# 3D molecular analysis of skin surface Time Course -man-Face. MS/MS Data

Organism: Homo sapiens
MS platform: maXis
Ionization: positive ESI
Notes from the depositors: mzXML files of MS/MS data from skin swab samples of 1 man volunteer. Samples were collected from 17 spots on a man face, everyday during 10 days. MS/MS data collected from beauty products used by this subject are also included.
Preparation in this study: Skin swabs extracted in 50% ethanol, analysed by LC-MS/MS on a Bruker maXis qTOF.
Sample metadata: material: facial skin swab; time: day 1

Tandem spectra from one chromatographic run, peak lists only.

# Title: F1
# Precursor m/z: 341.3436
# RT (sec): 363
idx Mass Abundance
1 240.2333 100
2 323.2688 100
3 339.2501 96
4 279.1833 90
5 339.1469 90
6 280.0695 87
7 109.0978 85
8 144.9323 73
9 121.0979 71
10 235.2458 69
11 296.2986 69
12 105.0267 67
13 279.1960 65
14 261.1711 62
15 297.2966 58
16 327.0767 58
17 142.9439 54
18 302.1999 48
19 339.7812 40
20 339.3301 37
$$$$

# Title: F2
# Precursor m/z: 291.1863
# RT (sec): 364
idx Mass Abundance
1 289.1550 100
2 122.9800 57
3 139.1098 56
4 261.1230 52
5 245.1903 49
6 280.1429 49
7 271.2274 43
8 233.0744 37
9 289.2532 23
10 289.2938 14
$$$$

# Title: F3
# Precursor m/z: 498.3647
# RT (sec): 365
idx Mass Abundance
1 496.3272 100
2 495.8504 77
3 226.9801 76
4 311.2309 75
5 236.1493 72
6 375.2304 71
7 439.3123 69
8 495.8202 63
9 481.0744 60
10 446.1382 59
11 479.1338 57
12 415.1424 53
13 449.2460 53
14 448.5460 52
15 481.3320 52
16 228.9604 51
17 226.9591 47
18 473.6603 47
19 478.3108 47
20 419.1545 44
21 460.3790 44
22 476.2057 44
23 496.8423 43
24 495.2422 39
25 495.3676 37
26 363.9473 36
27 366.8081 35
28 496.2924 35
$$$$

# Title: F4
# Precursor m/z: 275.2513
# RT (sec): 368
idx Mass Abundance
1 185.1374 100
2 229.1084 92
3 251.0121 82
4 93.0685 80
5 217.1640 78
6 146.0730 71
7 273.1159 67
8 253.2148 65
9 207.1403 61
10 258.1762 61
11 181.1244 55
12 259.2230 51
13 261.9764 37
14 213.8129 10
$$$$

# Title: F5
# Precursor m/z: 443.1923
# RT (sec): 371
idx Mass Abundance
1 142.9407 100
2 389.2064 48
3 401.1665 48
4 358.3987 46
5 78.9065 44
6 131.0289 44
7 193.0599 41
8 324.9889 41
9 323.2511 41
10 368.7395 41
11 226.0815 39
12 367.2810 39
13 370.8368 39
14 234.8797 37
15 363.2529 37
16 300.9489 36
17 433.9145 36
18 400.1743 35
19 294.2129 34
20 333.1881 34
21 143.9398 34
22 401.2104 32
23 415.1831 32
24 275.0100 31
25 319.2274 31
26 125.0212 30
27 361.2490 29
28 440.8113 29
$$$$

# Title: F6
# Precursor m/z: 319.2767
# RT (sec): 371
idx Mass Abundance
1 317.2078 100
2 151.0935 91
3 301.2217 77
4 319.2736 70
5 113.9634 54
6 113.1320 53
7 134.0972 53
8 259.2066 52
9 221.1264 51
10 133.0885 49
11 317.2498 45
12 317.1754 43
13 224.1346 38
14 261.1198 37
15 119.9465 35
16 131.0494 32
17 277.0336 31
18 251.1695 28
19 317.0761 27
20 142.0643 21
21 241.1959 15
22 163.8135 9
$$$$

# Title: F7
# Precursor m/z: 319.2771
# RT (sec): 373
idx Mass Abundance
1 151.0964 100
2 133.0870 36
3 317.2119 33
4 280.2962 14
5 269.9703 13
6 221.0820 11
7 134.0857 10
8 255.2263 10
9 301.2425 10
10 107.0722 10
11 317.0337 10
12 191.0134 9
13 299.8865 8
14 203.8647 8
15 259.2130 8
16 150.1785 6
17 169.1936 6
18 256.8664 5
19 257.2206 5
20 107.1402 4
21 277.1728 4
22 257.9840 3
23 296.1895 2
$$$$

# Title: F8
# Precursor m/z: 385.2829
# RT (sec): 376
idx Mass Abundance
1 199.1018 100
2 212.1745 94
3 267.2369 85
4 383.1288 83
5 308.9635 80
6 351.1600 72
7 383.2846 72
8 355.2070 70
9 272.2577 61
10 349.2791 61
11 383.3547 61
12 283.0754 59
13 383.1677 59
14 317.2463 57
15 271.1554 48
16 383.2339 37
$$$$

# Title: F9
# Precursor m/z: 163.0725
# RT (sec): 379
idx Mass Abundance
1 105.0342 100
2 163.0756 74
3 127.1130 51
4 96.8679 35
$$$$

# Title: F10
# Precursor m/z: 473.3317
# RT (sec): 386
idx Mass Abundance
1 471.3351 100
2 325.9727 66
3 335.1158 64
4 423.4767 61
5 313.2672 58
6 229.1592 54
7 339.1542 53
8 395.7674 51
9 393.1861 50
10 468.1667 50
11 410.2462 49
12 181.1268 47
13 295.1981 47
14 311.2310 46
15 312.1832 46
16 123.0816 45
17 406.9353 44
18 407.1427 42
19 439.2832 42
20 361.2376 41
21 470.3181 40
22 205.2424 37
23 295.1456 37
24 391.1288 37
25 241.2083 35
26 284.1176 35
27 471.1860 35
28 270.9817 34
$$$$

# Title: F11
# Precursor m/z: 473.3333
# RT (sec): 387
idx Mass Abundance
1 335.9369 100
2 433.2021 95
3 180.1746 91
4 157.1303 86
5 431.0755 84
6 436.0609 82
7 459.2784 82
8 375.8247 76
9 471.3382 76
10 348.1792 75
11 454.3610 71
12 84.9605 69
13 212.0847 69
14 422.9652 69
15 470.3875 67
16 83.9509 65
17 217.1463 65
18 142.9411 64
19 433.1192 62
20 313.2147 56
21 319.1139 56
22 313.2569 55
23 451.1637 55
24 323.6666 53
25 335.1312 53
26 331.1680 51
27 470.3012 51
28 205.1770 45
$$$$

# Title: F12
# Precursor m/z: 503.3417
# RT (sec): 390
idx Mass Abundance
1 127.0367 100
2 213.2604 77
3 227.1665 74
4 501.3144 74
5 365.1488 72
6 245.1378 67
7 301.1704 62
8 416.3687 61
9 280.8867 57
10 468.3226 56
11 501.2582 54
12 247.0830 49
13 236.1416 48
14 483.3742 48
15 477.3806 44
16 494.8667 44
17 326.9910 41
18 500.3764 41
19 363.1700 39
20 434.2345 38
21 469.3482 36
22 471.7443 36
23 501.3652 36
$$$$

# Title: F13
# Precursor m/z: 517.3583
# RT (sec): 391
idx Mass Abundance
1 515.3604 100
2 514.6278 78
3 293.2336 75
4 320.8933 72
5 338.7509 72
6 264.1158 71
7 322.3496 61
8 515.4092 61
9 114.0036 60
10 485.7823 57
11 341.2133 54
12 482.3537 54
13 497.3521 53
14 245.1371 52
15 378.1889 46
16 407.1516 44
17 132.1040 43
18 514.3570 39
19 344.1829 38
20 409.2224 38
21 515.2601 38
22 501.1008 37
23 264.9283 35
24 277.2221 33
25 321.2393 33
26 459.3286 29
27 417.1557 24
28 271.0927 20
$$$$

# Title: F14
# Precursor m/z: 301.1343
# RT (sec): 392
idx Mass Abundance
1 238.2251 100
2 248.7525 92
3 233.2291 78
4 299.2772 76
5 126.1004 71
6 285.2523 64
7 265.2620 63
8 191.1067 59
9 244.1783 53
10 282.2986 53
11 299.2247 42
12 299.2660 34
13 113.0620 32
14 138.8258 10
$$$$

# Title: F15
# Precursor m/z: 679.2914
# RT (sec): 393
idx Mass Abundance
1 583.4352 100
2 584.4464 67
3 600.4713 62
4 543.3891 37
5 629.7794 26
6 384.3291 25
7 346.8058 25
8 620.3253 25
9 423.2387 24
10 554.3390 24
11 393.2884 23
12 600.9144 23
13 540.3889 22
14 643.4127 22
15 133.0898 21
16 585.4512 20
17 611.3315 20
18 663.4058 20
19 544.3751 20
20 600.2950 19
21 178.1178 19
22 477.1750 19
23 619.2997 18
24 412.7651 18
25 676.2935 18
26 415.2510 17
27 435.8897 17
28 626.3477 17
$$$$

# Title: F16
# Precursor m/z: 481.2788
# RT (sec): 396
idx Mass Abundance
1 413.1939 100
2 466.1743 91
3 450.2288 79
4 291.2330 68
5 451.9366 68
6 479.3074 68
7 472.0844 61
8 316.2221 60
9 375.2415 60
10 309.1833 59
11 332.1785 59
12 345.2544 59
13 452.2793 59
14 478.2884 57
15 351.2004 55
16 478.8544 55
17 453.2195 53
18 425.2595 52
19 106.0714 51
20 437.9154 49
21 228.9782 47
22 275.9907 47
23 290.8765 47
24 414.1794 45
$$$$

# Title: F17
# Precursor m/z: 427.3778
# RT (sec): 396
idx Mass Abundance
1 324.3242 100
2 380.2460 27
3 325.3237 25
4 380.7436 10
5 322.3008 8
6 235.0197 8
7 155.1082 7
8 323.9846 7
9 133.0802 7
10 381.2471 7
11 424.2710 7
12 151.0379 6
13 362.8617 6
14 326.3359 6
15 116.9615 6
16 333.3003 6
17 385.1945 6
18 177.1151 6
19 347.1653 6
20 232.1180 6
21 339.2089 6
22 377.2412 5
23 380.0994 5
24 421.2387 5
25 425.2964 5
26 237.9211 5
27 324.7337 5
28 357.2611 5
$$$$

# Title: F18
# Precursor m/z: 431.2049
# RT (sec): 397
idx Mass Abundance
1 380.2457 100
2 380.7508 81
3 429.3177 74
4 226.9520 52
5 325.3293 47
6 429.2076 42
7 408.9212 40
8 428.1175 40
9 142.9363 38
10 391.7668 38
11 413.2267 37
12 239.0821 35
13 416.1651 34
14 363.2547 33
15 345.0701 32
16 324.1966 31
17 355.2762 31
18 233.0669 31
19 322.2352 31
20 326.3358 31
21 195.0589 29
22 429.1600 29
23 428.3687 28
24 151.0382 28
25 285.1250 28
26 411.3193 26
27 417.1930 26
28 221.1234 26
$$$$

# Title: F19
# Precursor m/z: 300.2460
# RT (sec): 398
idx Mass Abundance
1 90.0567 100
2 212.2094 92
3 257.2464 88
4 258.9218 88
5 109.1001 84
6 283.1125 84
7 211.2041 82
8 229.2077 82
9 261.7412 75
10 298.2381 75
11 135.1133 73
12 137.0916 73
13 235.2309 73
14 298.3333 73
15 139.1147 71
16 172.9553 67
17 298.3555 67
18 262.2341 55
19 267.8687 53
20 241.1498 33
21 190.0768 24
22 245.2281 16
$$$$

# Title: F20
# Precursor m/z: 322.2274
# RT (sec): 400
idx Mass Abundance
1 308.6871 100
2 319.2331 88
3 231.2156 82
4 265.2527 79
5 182.1675 77
6 320.2231 73
7 233.2233 71
8 123.8667 70
9 189.9778 68
10 303.2354 64
11 114.0208 62
12 304.7414 61
13 263.9027 59
14 267.3052 55
15 281.2533 55
16 257.0418 54
17 209.1931 52
18 318.9572 48
19 275.1222 43
20 212.1483 41
21 282.8510 36
22 266.1286 30
23 281.1999 20
$$$$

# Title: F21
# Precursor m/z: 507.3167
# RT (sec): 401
idx Mass Abundance
1 501.3401 100
2 254.1425 74
3 360.2588 68
4 272.1938 57
5 505.2609 46
6 275.2115 41
7 289.2399 40
8 395.7241 39
9 252.0963 38
10 418.2304 38
11 155.0768 37
12 276.1566 37
13 504.3572 37
14 351.7086 36
15 402.1879 36
16 436.4557 35
17 468.3092 35
18 127.0388 34
19 143.1172 34
20 437.2377 34
21 125.0925 33
22 298.6747 33
23 422.2260 33
24 457.2921 33
25 387.2459 32
26 416.2384 32
27 142.0620 32
28 166.0963 32
$$$$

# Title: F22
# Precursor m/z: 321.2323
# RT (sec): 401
idx Mass Abundance
1 319.2245 100
2 319.1849 23
3 277.2160 21
4 119.0524 20
5 187.1684 20
6 279.1114 18
7 84.8780 17
8 316.1308 17
9 253.8578 16
10 127.0209 16
11 262.1180 16
12 319.1316 15
13 172.0220 15
14 307.2623 15
15 281.1200 14
16 201.1826 12
17 250.0480 12
18 121.0236 12
19 237.1425 12
20 265.1394 11
21 282.2089 10
22 306.2827 9
23 319.6544 8
24 158.0172 6
$$$$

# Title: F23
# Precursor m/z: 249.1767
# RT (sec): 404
idx Mass Abundance
1 245.1061 100
2 167.0413 77
3 144.0495 75
4 149.1289 74
5 105.0675 72
6 231.2094 70
7 226.9620 68
8 209.0807 65
9 219.9381 63
10 247.2420 61
11 236.7715 58
12 197.2189 56
13 209.1930 54
14 227.1006 53
15 172.9995 35
16 158.9314 33
$$$$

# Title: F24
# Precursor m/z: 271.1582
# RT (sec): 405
idx Mass Abundance
1 243.1538 100
2 106.1210 95
3 189.1697 84
4 111.0819 82
5 121.1179 80
6 251.2487 79
7 227.1995 77
8 243.1945 75
9 251.0721 75
10 140.1190 72
11 209.1935 67
12 225.1749 67
13 256.9178 66
14 264.9420 66
15 192.1754 64
16 225.2178 61
17 225.1839 51
18 245.9362 43
19 112.1395 33
$$$$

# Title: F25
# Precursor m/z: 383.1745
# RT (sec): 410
idx Mass Abundance
1 381.2825 100
2 380.3463 86
3 381.2488 82
4 253.1527 80
5 359.2275 78
6 317.1607 75
7 364.2506 74
8 284.1675 68
9 341.7722 68
10 281.7738 65
11 81.9622 63
12 97.8692 63
13 361.7934 63
14 338.2126 62
15 253.2013 60
16 271.1570 60
17 144.9322 57
18 160.8843 57
19 216.2024 57
20 255.1559 55
21 329.0699 55
22 334.2893 55
23 366.1143 55
24 142.9350 52
25 315.8789 51
26 379.3625 51
27 312.1898 49
28 199.1660 46
$$$$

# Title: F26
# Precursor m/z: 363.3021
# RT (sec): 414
idx Mass Abundance
1 195.1229 100
2 177.1210 76
3 257.2487 62
4 240.1456 38
5 297.1863 38
6 294.9398 36
7 133.0898 32
8 361.2361 32
9 361.2687 31
10 134.0854 29
11 281.2399 29
12 336.7133 27
13 355.4124 27
14 86.0534 25
15 297.2385 25
16 151.0936 25
17 213.2159 24
18 321.2781 24
19 302.2651 23
20 258.2200 22
21 198.0635 20
22 108.9874 18
23 319.2053 16
24 251.1625 15
25 135.1067 10
$$$$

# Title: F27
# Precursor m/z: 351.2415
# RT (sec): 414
idx Mass Abundance
1 309.2013 100
2 310.1532 26
3 349.2256 26
4 313.2943 26
5 215.9535 25
6 293.1753 23
7 309.2391 23
8 96.0251 22
9 295.2851 22
10 310.2034 21
11 336.3336 21
12 294.1712 20
13 349.2744 18
14 290.1333 16
15 312.0067 16
16 227.0636 14
17 331.2901 14
18 349.1793 10
19 331.2393 9
$$$$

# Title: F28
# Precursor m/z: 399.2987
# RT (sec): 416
idx Mass Abundance
1 397.2837 100
2 363.3186 75
3 329.2108 66
4 335.2945 66
5 215.1473 65
6 127.9262 60
7 222.7450 60
8 311.3025 58
9 371.7913 58
10 134.9997 57
11 249.2142 52
12 281.2529 52
13 381.2800 52
14 267.1747 49
15 114.9704 45
16 355.2177 43
17 380.3362 42
18 396.7138 38
19 227.1298 37
20 379.3006 37
21 280.0327 31
22 233.7553 28
23 366.0648 28
24 361.7291 26
25 131.0766 23
26 310.2763 22
$$$$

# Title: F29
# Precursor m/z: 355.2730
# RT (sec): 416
idx Mass Abundance
1 353.2635 100
2 331.2978 95
3 353.1775 92
4 313.2962 86
5 288.9272 85
6 332.3164 77
7 295.2855 74
8 136.0887 72
9 297.2381 68
10 313.3725 66
11 333.3072 66
12 340.3581 63
13 353.3896 60
14 327.2276 57
15 285.1750 55
16 111.1025 51
17 227.9494 45
18 261.0134 40
19 339.9498 38
20 270.8667 35
21 268.1809 29
22 330.3203 26
23 151.8855 20
$$$$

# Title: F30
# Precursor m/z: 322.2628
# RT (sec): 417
idx Mass Abundance
1 97.0991 100
2 261.2099 94
3 282.0783 94
4 220.2542 92
5 283.1959 92
6 302.2174 92
7 276.0275 82
8 306.2547 82
9 302.8959 73
10 181.8588 69
11 320.2313 67
12 305.1829 63
13 287.2428 51
14 149.9200 49
15 252.8820 49
16 189.9175 35
17 256.7420 27
$$$$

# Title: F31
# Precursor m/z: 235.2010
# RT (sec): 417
idx Mass Abundance
1 217.1944 100
2 133.1033 42
3 93.0703 38
4 233.1778 36
5 135.0508 33
6 233.1535 31
7 233.2872 13
8 121.9273 12
$$$$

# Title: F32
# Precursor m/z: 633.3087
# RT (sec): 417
idx Mass Abundance
1 383.2105 100
2 385.1892 96
3 513.3708 85
4 515.3738 83
5 333.2383 79
6 514.3783 77
7 575.4119 69
8 285.0275 66
9 310.1855 66
10 430.9099 66
11 630.4144 66
12 239.0925 65
13 322.2830 65
14 556.4456 65
15 309.1943 62
16 631.4053 62
17 631.7694 62
18 283.1153 61
19 339.2534 61
20 629.9198 59
21 153.1146 58
22 607.3723 58
23 247.1671 56
24 266.1740 56
25 335.2658 56
26 337.2511 56
27 338.1143 55
28 591.5939 55
$$$$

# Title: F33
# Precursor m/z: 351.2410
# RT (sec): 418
idx Mass Abundance
1 196.0718 100
2 212.9751 93
3 349.2759 87
4 233.8013 84
5 256.8565 82
6 286.1169 82
7 293.2166 80
8 347.3735 75
9 317.1786 70
10 311.1183 68
11 306.7596 64
12 153.1637 63
13 313.2864 61
14 301.3562 59
15 341.2207 59
16 273.1909 55
17 295.2856 55
18 218.1500 54
19 308.2114 36
20 285.1886 32
$$$$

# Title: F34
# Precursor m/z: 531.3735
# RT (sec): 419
idx Mass Abundance
1 529.3419 100
2 528.3509 60
3 299.9761 51
4 235.1300 48
5 497.2943 47
6 512.3467 46
7 387.2620 45
8 371.2472 43
9 238.7480 41
10 294.1345 40
11 239.0434 39
12 308.2219 39
13 387.2548 39
14 528.9903 39
15 431.3232 38
16 241.1156 37
17 403.2267 36
18 272.2742 35
19 405.3111 35
20 419.8395 35
21 513.3247 35
22 244.1818 34
23 320.8867 34
24 164.0786 33
25 267.0938 33
26 502.7693 33
27 529.1415 33
28 232.2094 32
$$$$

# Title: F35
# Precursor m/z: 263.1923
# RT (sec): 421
idx Mass Abundance
1 145.0931 100
2 133.9867 86
3 261.1779 82
4 111.1111 72
5 243.1784 72
6 222.0835 65
7 261.0204 54
8 209.0375 49
9 261.1337 37
10 165.2138 9
$$$$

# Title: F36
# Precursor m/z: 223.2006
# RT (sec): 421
idx Mass Abundance
1 205.1959 100
2 169.9453 45
3 206.1974 42
4 109.1063 39
5 135.1156 39
6 163.1469 33
7 136.1238 28
8 181.1510 28
9 163.0376 26
10 149.1418 22
11 214.0166 21
12 174.0668 17
13 121.9252 5
$$$$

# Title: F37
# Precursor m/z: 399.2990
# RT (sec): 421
idx Mass Abundance
1 285.1794 100
2 286.1828 68
3 397.2723 49
4 232.2732 34
5 397.3065 34
6 339.2830 33
7 271.2343 32
8 330.2125 30
9 296.2993 29
10 370.0710 28
11 136.0658 25
12 111.0084 24
13 385.4230 24
14 146.1667 23
15 144.1262 20
16 384.1893 19
17 397.2063 18
18 172.7930 17
19 179.9076 17
20 397.0159 17
21 222.9742 16
22 317.1047 16
23 130.0058 15
24 279.1779 15
25 397.1706 14
26 345.7324 13
$$$$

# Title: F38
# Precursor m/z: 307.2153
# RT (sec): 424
idx Mass Abundance
1 305.1861 100
2 263.1980 77
3 104.9837 74
4 264.2001 73
5 239.1106 71
6 237.1818 68
7 247.1964 64
8 305.2485 62
9 269.1889 59
10 291.1719 56
11 247.1229 52
12 305.0746 42
13 137.0120 41
14 305.1477 41
15 134.9396 36
16 299.1696 29
17 297.2209 20
18 208.7929 15
$$$$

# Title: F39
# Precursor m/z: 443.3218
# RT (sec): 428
idx Mass Abundance
1 347.3202 100
2 391.0578 86
3 312.2866 81
4 187.0974 69
5 162.7986 67
6 261.1005 67
7 348.2902 61
8 369.2976 57
9 375.2843 56
10 278.0083 54
11 396.2861 54
12 262.1467 47
13 427.3517 47
14 424.3746 44
15 354.1985 43
16 216.1646 41
17 344.7447 41
18 441.2834 40
19 441.3127 40
20 348.3311 37
21 367.8495 34
22 440.2096 30
23 440.7860 24
24 345.6728 21
25 368.8158 20
26 434.5032 14
$$$$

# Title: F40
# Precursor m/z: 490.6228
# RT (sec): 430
idx Mass Abundance
1 488.3616 100
2 487.3585 68
3 483.3076 41
4 191.1069 38
5 245.1965 37
6 374.7524 36
7 180.0061 35
8 265.1651 34
9 488.2107 34
10 342.7594 33
11 425.1574 33
12 294.9336 32
13 121.0957 31
14 261.0619 31
15 488.3991 31
16 414.2548 30
17 487.1832 29
18 353.2552 29
19 143.1124 27
20 165.0512 27
21 378.2086 26
22 450.2378 25
23 175.1528 24
24 359.2770 24
25 216.9202 24
26 483.9554 24
$$$$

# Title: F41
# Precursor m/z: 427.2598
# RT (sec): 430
idx Mass Abundance
1 347.3176 100
2 151.0948 32
3 348.3127 24
4 133.0914 18
5 229.2104 17
6 286.2820 16
7 151.1189 15
8 228.0127 14
9 135.1155 14
10 333.3951 14
11 422.1506 14
12 361.1581 13
13 398.3212 13
14 425.2901 13
15 152.1015 12
16 215.1008 12
17 273.0266 12
18 315.1828 12
19 275.1815 12
20 348.1899 12
21 220.9754 11
22 425.2432 11
23 425.3462 11
24 275.2047 11
25 349.3012 11
26 422.3878 10
27 424.2715 8
28 388.3351 8
$$$$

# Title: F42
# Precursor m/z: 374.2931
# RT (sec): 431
idx Mass Abundance
1 354.3589 100
2 117.8931 88
3 372.4098 88
4 139.1565 86
5 241.2603 86
6 219.2328 84
7 133.9586 81
8 183.0197 81
9 196.0353 81
10 352.1967 81
11 344.3413 79
12 264.2773 76
13 314.2889 74
14 344.6812 74
15 350.0151 72
16 364.7595 72
17 372.3997 71
18 371.2270 69
19 353.1647 66
20 295.2628 64
21 104.9939 60
22 278.0409 60
23 372.2395 60
24 336.2861 59
25 339.2489 59
26 329.2502 57
27 334.2418 57
28 307.1393 55
$$$$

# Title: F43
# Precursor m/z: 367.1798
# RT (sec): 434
idx Mass Abundance
1 365.2705 100
2 285.0713 75
3 321.2397 73
4 164.8059 69
5 246.1419 62
6 142.9408 58
7 318.8009 58
8 299.2114 57
9 354.3673 55
10 326.2999 53
11 365.1457 51
12 195.7795 49
13 321.1684 49
14 294.0048 44
15 269.0587 43
16 102.9021 42
17 303.2078 39
18 365.2167 39
19 157.0130 36
20 308.2118 35
21 365.3346 35
22 345.2180 32
23 363.0557 32
24 226.9442 27
$$$$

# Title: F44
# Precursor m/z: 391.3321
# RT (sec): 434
idx Mass Abundance
1 324.2145 100
2 323.1963 94
3 261.2100 54
4 267.1719 54
5 349.0857 49
6 177.1101 48
7 195.1200 38
8 389.2650 37
9 331.1823 36
10 322.2536 33
11 321.2397 32
12 326.0339 29
13 345.2476 24
14 323.2619 18
$$$$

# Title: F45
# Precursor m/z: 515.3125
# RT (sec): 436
idx Mass Abundance
1 435.3681 100
2 436.3733 52
3 513.3553 31
4 437.3777 22
5 239.1492 16
6 240.1618 15
7 298.6747 10
8 470.8323 10
9 178.1208 10
10 219.1481 9
11 221.1395 9
12 167.0930 9
13 377.2073 8
14 134.0858 8
15 197.2332 8
16 307.6637 8
17 348.3129 8
18 109.0896 8
19 232.1246 8
20 333.1957 8
21 411.2874 8
22 196.1195 7
23 217.1023 7
24 133.0863 7
25 142.9412 7
26 298.1659 7
27 437.2837 7
28 510.2813 7
$$$$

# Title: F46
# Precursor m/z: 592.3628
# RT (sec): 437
idx Mass Abundance
1 589.3954 100
2 590.4186 79
3 589.4445 74
4 556.3452 66
5 526.3333 60
6 568.9949 53
7 590.3807 47
8 270.0000 42
9 367.1898 40
10 492.7479 39
11 539.9135 38
12 133.1035 37
13 560.2776 37
14 548.8478 36
15 483.7677 35
16 581.8782 35
17 526.8368 34
18 243.1226 32
19 553.2628 32
20 554.3494 31
21 559.2927 30
22 589.8917 30
23 479.2128 29
24 137.1288 28
25 311.1856 28
26 549.3538 28
27 343.2211 27
28 536.3630 27
$$$$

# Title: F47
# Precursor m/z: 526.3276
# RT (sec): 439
idx Mass Abundance
1 523.8661 100
2 524.3594 98
3 523.3967 69
4 214.1471 60
5 390.8724 57
6 377.2451 56
7 524.6177 55
8 515.3504 54
9 330.2009 49
10 176.1549 49
11 417.2411 47
12 524.4308 45
13 165.0868 44
14 177.1151 44
15 264.2096 44
16 281.2061 43
17 374.7790 43
18 388.8486 43
19 523.3635 42
20 193.1398 40
21 505.3645 37
22 482.7996 36
23 493.8341 36
24 509.3364 35
25 523.7701 34
26 284.2011 32
27 285.1649 32
28 387.2255 32
$$$$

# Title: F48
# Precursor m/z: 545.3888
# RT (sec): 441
idx Mass Abundance
1 293.1875 100
2 504.8202 69
3 543.4283 58
4 505.3167 57
5 329.2050 55
6 419.2203 55
7 296.2377 53
8 295.1905 52
9 294.1743 51
10 543.3737 51
11 473.5744 49
12 90.9001 48
13 475.3258 48
14 542.4719 43
15 505.2854 42
16 237.2254 40
17 483.3652 40
18 421.2889 36
19 311.1834 35
20 497.3623 35
21 340.1122 34
22 395.3246 34
23 460.8018 29
24 541.9457 29
25 442.2881 26
26 312.1871 25
27 540.4133 25
$$$$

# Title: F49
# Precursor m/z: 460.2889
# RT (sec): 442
idx Mass Abundance
1 210.1098 100
2 422.1431 97
3 416.2752 90
4 417.7709 88
5 349.2758 87
6 457.3473 87
7 457.4137 85
8 449.3058 79
9 441.1546 77
10 450.8047 77
11 458.0298 77
12 437.1590 75
13 458.1252 72
14 137.0567 70
15 373.2135 70
16 351.7051 69
17 440.3482 69
18 458.4251 67
19 118.1595 64
20 347.1663 64
21 458.3506 64
22 123.1215 57
23 205.0374 56
24 324.2829 56
25 337.2150 54
26 449.7995 54
27 339.3224 52
$$$$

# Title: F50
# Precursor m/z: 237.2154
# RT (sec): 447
idx Mass Abundance
1 237.2194 100
2 125.1412 61
3 121.1000 57
4 235.1319 51
5 109.0998 47
6 177.1601 43
7 199.0762 41
8 78.8994 39
9 112.1412 39
10 125.1234 35
11 220.2125 35
12 219.2164 28
$$$$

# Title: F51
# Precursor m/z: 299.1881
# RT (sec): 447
idx Mass Abundance
1 297.2410 100
2 143.9754 67
3 251.2354 65
4 200.8323 61
5 162.0173 60
6 251.1944 60
7 133.0986 57
8 95.0428 48
9 283.2628 48
10 158.1670 45
11 179.1552 45
12 271.2238 45
13 105.0715 44
14 137.0912 43
15 141.1310 43
16 153.1611 41
17 265.2134 39
18 223.1368 38
19 235.2029 38
20 225.2231 37
21 297.3685 37
22 279.2605 29
23 144.0256 22
24 162.0603 17
25 159.9164 7
$$$$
